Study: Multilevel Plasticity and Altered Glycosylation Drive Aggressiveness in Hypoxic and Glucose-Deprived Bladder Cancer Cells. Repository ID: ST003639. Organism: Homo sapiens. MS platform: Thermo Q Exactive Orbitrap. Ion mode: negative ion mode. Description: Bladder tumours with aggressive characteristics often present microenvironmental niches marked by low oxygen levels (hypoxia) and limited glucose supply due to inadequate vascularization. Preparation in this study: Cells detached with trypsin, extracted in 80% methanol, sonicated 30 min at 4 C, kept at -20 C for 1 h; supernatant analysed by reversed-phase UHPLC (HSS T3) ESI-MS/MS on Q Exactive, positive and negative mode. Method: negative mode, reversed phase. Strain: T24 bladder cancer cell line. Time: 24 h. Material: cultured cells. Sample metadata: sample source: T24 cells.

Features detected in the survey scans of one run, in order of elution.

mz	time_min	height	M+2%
125.8993	12.59	2.4e5	-
510.2935	12.59	1.8e5	-
305.2166	12.59	1.4e5	-
582.5125	12.59	1.1e5	-
493.6906	12.59	1.0e5	-
522.3240	12.59	6.8e4	-
224.8777	12.59	5.7e4	-
491.3431	12.59	5.6e4	-
597.3068	12.61	7.2e4	-
554.4805	12.61	6.2e4	-
249.8219	12.61	5.4e4	-
111.0191	12.61	5.4e4	-
888.5677	12.61	4.6e4	-
321.2116	12.63	5.0e5	-
506.6982	12.63	8.6e4	-
280.8170	12.63	5.6e4	-
229.9698	12.63	5.2e4	-
478.7052	12.63	4.0e4	-
143.8946	12.66	1.2e5	-
114.9254	12.66	8.2e4	-
257.8383	12.66	8.2e4	-
222.0061	12.66	8.1e4	-
273.0213	12.68	1.3e5	-
446.2597	12.68	1.1e5	-
492.7201	12.68	5.8e4	-
366.9856	12.70	4.9e4	-
143.9066	12.72	9.9e4	-
247.8827	12.72	6.7e4	-
227.8616	12.72	5.8e4	-
135.9517	12.72	5.5e4	-
137.0349	12.72	4.8e4	-
703.5219	12.72	4.7e4	-
135.0444	12.72	4.2e4	-
81.9520	12.74	4.7e5	-
147.8924	12.74	1.1e5	-
179.8649	12.74	8.7e4	-
199.9152	12.74	5.0e4	-
372.9893	12.74	4.7e4	-
176.8811	12.77	5.1e5	-
146.9045	12.77	2.4e5	-
425.2594	12.77	2.3e5	-
208.8536	12.77	1.9e5	-
226.8702	12.77	1.4e5	-
347.2273	12.77	1.3e5	-
326.7673	12.77	9.2e4	-
390.7117	12.77	9.2e4	-
216.8540	12.77	6.5e4	-
322.7793	12.77	6.0e4	-
260.8306	12.77	5.4e4	-
310.7933	12.79	3.4e5	-
278.8210	12.79	2.3e5	-
344.7611	12.79	2.0e5	-
137.9320	12.79	1.2e5	-
143.9467	12.79	1.1e5	-
79.9385	12.79	7.0e4	-
79.9752	12.79	6.9e4	-
194.8558	12.79	6.1e4	-
89.9467	12.79	6.0e4	-
156.9909	12.79	5.6e4	-
170.0104	12.79	5.3e4	-
177.8772	12.79	5.2e4	-
224.9560	12.79	5.2e4	-
154.9650	12.79	4.7e4	-
374.7376	12.81	2.4e5	-
312.7892	12.81	1.0e5	-
188.0212	12.81	5.7e4	-
360.7357	12.81	4.7e4	-
176.8431	12.81	4.4e4	-
288.8113	12.83	5.4e5	-
144.9003	12.83	4.9e5	-
112.9541	12.83	4.2e5	-
133.9440	12.83	2.3e5	-
97.9116	12.83	2.2e5	-
109.9411	12.83	2.1e5	-
80.9641	12.83	2.0e5	-
176.8727	12.83	2.0e5	-
224.0217	12.83	1.7e5	-
504.7283	12.83	1.6e5	-
228.8580	12.83	1.4e5	-
358.7395	12.83	1.2e5	-
352.7556	12.83	9.0e4	-
111.9365	12.83	7.9e4	-
262.0101	12.83	5.7e4	-
479.2013	12.83	5.6e4	-
131.0230	12.83	5.5e4	-
764.5574	12.83	5.4e4	-
111.9463	12.85	3.8e5	-
139.9374	12.85	3.3e5	-
490.7123	12.85	2.4e5	-
246.8487	12.85	2.3e5	-
477.7043	12.85	2.2e5	-
491.7208	12.85	2.1e5	-
167.9426	12.85	1.7e5	-
320.7833	12.85	1.6e5	-
290.8072	12.85	1.4e5	-
171.9000	12.85	1.3e5	-
240.8259	12.85	1.2e5	-
203.8725	12.85	1.1e5	-
463.2152	12.85	1.0e5	-
136.9415	12.85	7.7e4	-
335.2966	12.85	7.7e4	-
699.5012	12.85	6.8e4	-
230.8746	12.85	6.7e4	-
464.6967	12.85	6.5e4	-
81.9605	12.85	6.2e4	-
291.9279	12.85	5.2e4	-
888.5671	12.85	4.7e4	-
901.5354	12.87	3.0e5	45
406.7099	12.87	1.2e5	-
722.5165	12.87	1.0e5	-
376.7334	12.87	9.7e4	-
80.9556	12.87	7.2e4	-
346.8728	12.87	6.1e4	-
233.8492	12.87	5.8e4	-
422.6839	12.87	4.5e4	-
186.9143	12.87	4.1e4	-
194.8898	12.90	2.1e5	-
79.9573	12.90	1.2e5	-
207.8457	12.90	1.1e5	-
469.2856	12.90	9.6e4	-
79.9585	12.90	9.1e4	-
335.2273	12.90	8.7e4	-
224.8780	12.90	7.8e4	-
79.9585	12.90	7.6e4	-
135.9525	12.90	7.6e4	-
110.0067	12.90	5.2e4	-
489.2792	12.90	4.6e4	-
151.9476	12.92	2.0e5	-
127.9264	12.92	1.1e5	-
156.0184	12.92	7.5e4	-
503.7206	12.92	6.3e4	-
904.5357	12.92	6.2e4	-
128.9126	12.92	5.0e4	-
178.8432	12.92	4.2e4	-
215.9102	12.94	9.7e4	-
113.9249	12.94	9.6e4	-
377.2380	12.94	9.4e4	-
194.9058	12.94	8.1e4	-
116.9332	12.94	7.6e4	-
188.0324	12.94	6.0e4	-
408.7057	12.94	5.4e4	-
145.9081	12.94	4.2e4	-
225.8658	12.96	3.5e5	-
264.6115	12.96	3.0e5	-
281.5949	12.96	1.7e5	-
112.9264	12.96	1.0e5	-
372.3052	12.96	9.7e4	-
505.2300	12.96	8.2e4	-
151.0143	12.96	5.1e4	-
180.9810	12.96	5.0e4	-
131.9896	12.96	5.0e4	-
238.8344	12.96	4.8e4	-
390.2698	12.98	1.5e5	-
182.9853	12.98	1.1e5	-
95.9424	12.98	7.6e4	-
325.0898	12.98	5.4e4	-
294.1838	12.98	5.3e4	-
217.8494	12.98	5.3e4	-
230.1402	12.98	4.5e4	-
136.8980	12.98	4.5e4	-
473.2841	13.01	3.0e5	-
513.3116	13.01	5.3e4	-
183.0422	13.01	5.1e4	-
134.8521	13.01	4.3e4	-
502.7124	13.03	7.2e4	-
101.0010	13.03	6.4e4	-
107.9194	13.03	5.8e4	-
188.0213	13.03	4.8e4	-
426.9692	13.03	4.7e4	-
163.0257	13.03	4.5e4	-
328.9888	13.05	4.7e5	-
156.9911	13.05	6.4e4	-
148.9059	13.07	3.5e5	-
279.2338	13.07	5.2e4	-
127.9957	13.09	7.2e4	-
135.0441	13.09	4.9e4	-
128.9314	13.11	9.9e4	-
146.0189	13.11	7.8e4	-
143.9115	13.11	7.8e4	-
229.9979	13.11	5.4e4	-
319.2323	13.11	4.3e4	-
146.0162	13.14	6.9e4	-
172.0025	13.14	6.7e4	-
146.9713	13.14	5.4e4	-
182.9969	13.14	5.1e4	-
118.0194	13.14	4.2e4	-
182.9851	13.16	9.4e4	-
116.9334	13.16	8.4e4	-
626.5507	13.18	5.3e4	-
202.0090	13.18	4.7e4	-
212.9793	13.18	4.6e4	-
365.2379	13.20	6.8e4	-
134.0351	13.20	4.2e4	-
597.4870	13.22	5.8e5	-
580.4967	13.22	1.2e5	-
255.0104	13.22	7.0e4	-
90.0267	13.22	6.7e4	-
196.8530	13.22	5.4e4	-
145.0864	13.22	4.6e4	-
570.4678	13.25	2.0e5	30
